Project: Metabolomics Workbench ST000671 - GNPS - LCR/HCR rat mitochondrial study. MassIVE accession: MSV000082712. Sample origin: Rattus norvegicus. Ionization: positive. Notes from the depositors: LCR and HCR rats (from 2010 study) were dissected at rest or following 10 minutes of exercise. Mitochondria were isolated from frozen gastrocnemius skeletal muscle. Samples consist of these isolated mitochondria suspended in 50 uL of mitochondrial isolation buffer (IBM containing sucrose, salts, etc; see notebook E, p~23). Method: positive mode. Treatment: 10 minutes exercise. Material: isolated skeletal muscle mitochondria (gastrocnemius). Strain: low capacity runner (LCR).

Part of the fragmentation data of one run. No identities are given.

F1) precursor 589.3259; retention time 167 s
Large [>20%]	589.3269
Medium [5-20%]	59.0629
Small [<5%]	133.0874	233.1852	277.2149	459.3082

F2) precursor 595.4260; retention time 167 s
Large [>20%]	595.4267
Medium [5-20%]	277.2194	530.8528
Small [<5%]	57.0720	87.0422	89.0605	100.1149	107.0522	121.0625	121.0835	131.0708	133.0829	133.1005	165.0835	165.0980	175.0966	177.1097	209.1182	233.1938	247.2086	265.1645	278.2149	309.1896	389.3302	397.2340	474.7939	522.3370	529.3328	533.1519	586.9077	586.9312	591.3556

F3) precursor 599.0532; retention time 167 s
Large [>20%]	599.0543
Medium [5-20%]	121.0635	133.0897	233.1925	277.2176	597.1479
Small [<5%]	57.0726	89.0592	179.1137	221.1353	278.2149	444.3371	488.3683

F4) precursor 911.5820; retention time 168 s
Large [>20%]	911.5749
Small [<5%]	233.1922	277.2153	851.5311	894.6493

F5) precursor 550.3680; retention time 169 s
Large [>20%]	277.2191	399.2068	533.2679	533.2889	550.3732
Medium [5-20%]	119.0868	177.1154
Small [<5%]	57.0766	121.0682	133.0647	147.0780

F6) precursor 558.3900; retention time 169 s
Large [>20%]	541.3975	558.3917
Medium [5-20%]	415.2798	429.2907	437.7642	493.8228	541.2565	541.4240	549.8743
Small [<5%]	57.0711	113.1295	121.0607	131.0815	133.0821	135.0794	147.0618	147.1046	165.0919	177.1100	191.0984	203.1115	233.1893	235.1714	309.1910	359.2037	415.2599	443.2964	485.3544	493.8040

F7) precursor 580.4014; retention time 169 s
Large [>20%]	580.4008
Medium [5-20%]	277.2118	459.7665	515.8309	571.8936
Small [<5%]	57.0742	89.0608	103.0419	121.0628	131.0694	133.0863	135.0806	147.0788	149.0936	163.1095	165.0925	175.0978	177.1118	191.0916	191.1109	209.1143	233.1900	235.1238	247.2096	253.1422	278.2168	321.2444	322.2488	323.7369	389.3432	419.2749	439.3360	453.3255	516.3254

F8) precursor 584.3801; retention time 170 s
Large [>20%]	582.5316	584.3843
Medium [5-20%]	539.2498	549.4256
Small [<5%]	57.0713	88.1099	89.0605	175.0954	249.0942	277.2107	373.3133	513.8093

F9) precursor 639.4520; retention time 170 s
Large [>20%]	259.2124	389.3408	574.8769	639.4597
Medium [5-20%]	177.1192
Small [<5%]	100.1109

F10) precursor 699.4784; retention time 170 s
Large [>20%]	89.0592	121.0620	133.0846	147.0849	219.1729	231.1816	233.1908	277.2192	583.2507	639.3102	639.3210	690.9612	697.2418
Medium [5-20%]	131.0700	307.2211

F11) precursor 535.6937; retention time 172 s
Large [>20%]	535.6971
Medium [5-20%]	57.0737	89.0586	133.0786	233.1926	237.1644	277.2162	279.1512	303.2408	518.3488	518.3713
Small [<5%]	118.0747	165.0816

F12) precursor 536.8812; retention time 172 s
Large [>20%]	472.3060	536.8824
Medium [5-20%]	57.0723	133.0862	149.0951	221.1335	234.1938	277.2143	278.2276	471.8199	527.8664	528.3609
Small [<5%]	87.0413	88.1115	89.0621	113.1376	121.0566	121.0682	131.0661	147.0795	165.0871	175.1039	191.1073	209.1165	233.1862	278.2076	389.3467	407.2285

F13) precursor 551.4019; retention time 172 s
Large [>20%]	486.8297	551.4026
Medium [5-20%]	57.0717	430.7594	542.8827
Small [<5%]	77.0376	87.0450	89.0577	93.0710	113.1301	121.0662	122.0748	131.0694	133.0859	147.0766	149.0959	163.1136	165.0919	177.1135	177.1267	199.1270	219.1249	221.1488	233.1982	277.2089	277.2226	321.2402	389.3501	487.3217	542.9088	547.3401	549.6516

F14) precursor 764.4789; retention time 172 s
Large [>20%]	764.4835
Small [<5%]	57.0723	87.0442	89.0614	121.0674	133.0891	147.0744	175.1009	177.1123	233.1899	259.2126	277.2178	432.7387	513.8231	691.4551	747.5157

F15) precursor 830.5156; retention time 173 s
Large [>20%]	830.5208
Medium [5-20%]	701.2836
Small [<5%]	88.1128	133.0843	147.0795	175.0979	184.0738	277.2127	488.3582	812.5209	812.5671	813.4042	823.5859

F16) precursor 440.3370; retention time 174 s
Large [>20%]	255.1254	440.3358
Medium [5-20%]	165.0925	227.1257	311.1855	367.2397
Small [<5%]	57.0755	73.0318	133.0879

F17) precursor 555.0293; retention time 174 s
Large [>20%]	555.0303
Medium [5-20%]	121.0624	434.2504	481.2632
Small [<5%]	131.0704

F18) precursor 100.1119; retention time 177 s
Large [>20%]	55.0562	83.0870	100.1141
Small [<5%]	53.0396	54.8974	58.0687

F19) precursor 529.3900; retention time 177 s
Large [>20%]	529.3898
Medium [5-20%]	57.0726	408.7533	464.8138
Small [<5%]	89.0607	121.0641	121.0779	131.0726	133.0870	147.0777	149.0970	165.0887	175.0970	177.1089	191.1074	209.1158	221.1398	233.1914	265.1717	277.2137	309.1939	315.1825	316.1783	321.2560	343.2194	353.2237	372.2417	389.3334	400.2769	409.2547	428.3001	465.3069	465.3261	512.3951	520.3400	520.8762

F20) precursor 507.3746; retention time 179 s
Large [>20%]	442.8014	507.3741
Medium [5-20%]	57.0767	165.0916	177.1129	386.7400	498.8643
Small [<5%]	89.0625	113.1327	121.0647	133.0866	147.0788	209.1131	221.1470	233.1982	234.1923	277.2134	277.2252	378.2275	389.3481	441.2680	442.8452

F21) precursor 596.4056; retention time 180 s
Large [>20%]	596.4112
Medium [5-20%]	133.0864	175.0966	277.2133	587.8849
Small [<5%]	57.0771	89.0597	103.0415	121.0651	147.0732	165.0840	177.1108	191.1074	195.1248	235.1415	239.1461	273.2235	275.2314	279.1567	283.1785	308.7119	311.1601	321.2398	335.2247	352.7286	415.2737	423.2761	531.8217	531.8478	543.3835	587.9053	594.4902

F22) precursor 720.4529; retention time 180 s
Large [>20%]	720.4537
Small [<5%]	121.0630	133.0863	147.0953	189.0724	233.1847	235.1242	247.2158	263.1933	277.2158	375.3248	377.3386	423.1730	425.7727	476.7788	513.8065	520.8173	702.5286	703.4979	703.5338	718.1527	718.2416

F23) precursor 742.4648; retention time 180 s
Large [>20%]	742.4703
Small [<5%]	135.0864	147.0818	233.1935	249.0979	277.2180	432.7514	454.7710	599.3887

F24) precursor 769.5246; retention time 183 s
Large [>20%]	769.5153
Medium [5-20%]	100.1139
Small [<5%]	321.2280	438.2628	485.2224

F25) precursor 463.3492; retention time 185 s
Large [>20%]	463.3498
Medium [5-20%]	57.0715	113.1317	133.0843	147.0780	277.2154	398.7781	454.8282
Small [<5%]	135.0848	163.1065	165.0872	175.0962	177.1068	177.1162	191.1055	321.2397	342.7061

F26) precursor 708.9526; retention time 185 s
Large [>20%]	233.1877	277.2169	691.4619
Medium [5-20%]	57.0745	89.0620	121.0658	131.0704	133.0859	147.0794	165.0906	177.1133	235.1310	278.2195	309.1865	321.2343	579.3439	692.4717
Small [<5%]	87.0460	234.1923

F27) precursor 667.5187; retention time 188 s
Large [>20%]	309.2096	667.5184
Medium [5-20%]	323.2260	607.4963
Small [<5%]	383.2447	649.5134	650.4305	650.4614

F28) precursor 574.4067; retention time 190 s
Large [>20%]	574.4045
Medium [5-20%]	177.1099	259.2142	271.1408	273.2208	277.2168	317.2433	374.7413	427.3205	532.3881	557.3948	565.8873
Small [<5%]	57.0786	87.0477	89.0630	121.0734	133.0862	177.1201	195.1260	205.1201	209.1149	221.1423	233.1860	321.2379	330.7198	444.3419	458.3355	459.3272	467.3325	488.3607	515.3399	515.3719	555.4152	557.4354	559.3865	565.8653

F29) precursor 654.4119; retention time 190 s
Large [>20%]	581.2372	637.3101	654.4130
Medium [5-20%]	525.1696
Small [<5%]	121.0656	165.0806	233.1881	337.0356	393.0857	525.1933	563.2277	637.3477

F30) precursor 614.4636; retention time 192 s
Large [>20%]	485.3167	597.4374	614.4641
Medium [5-20%]	373.1842
Small [<5%]	57.0708	87.0526	121.0701	133.0856	149.0986	177.1293	179.0709	207.1239	233.1939	235.1031	235.1269	261.2249	277.2234	335.2219	373.1639
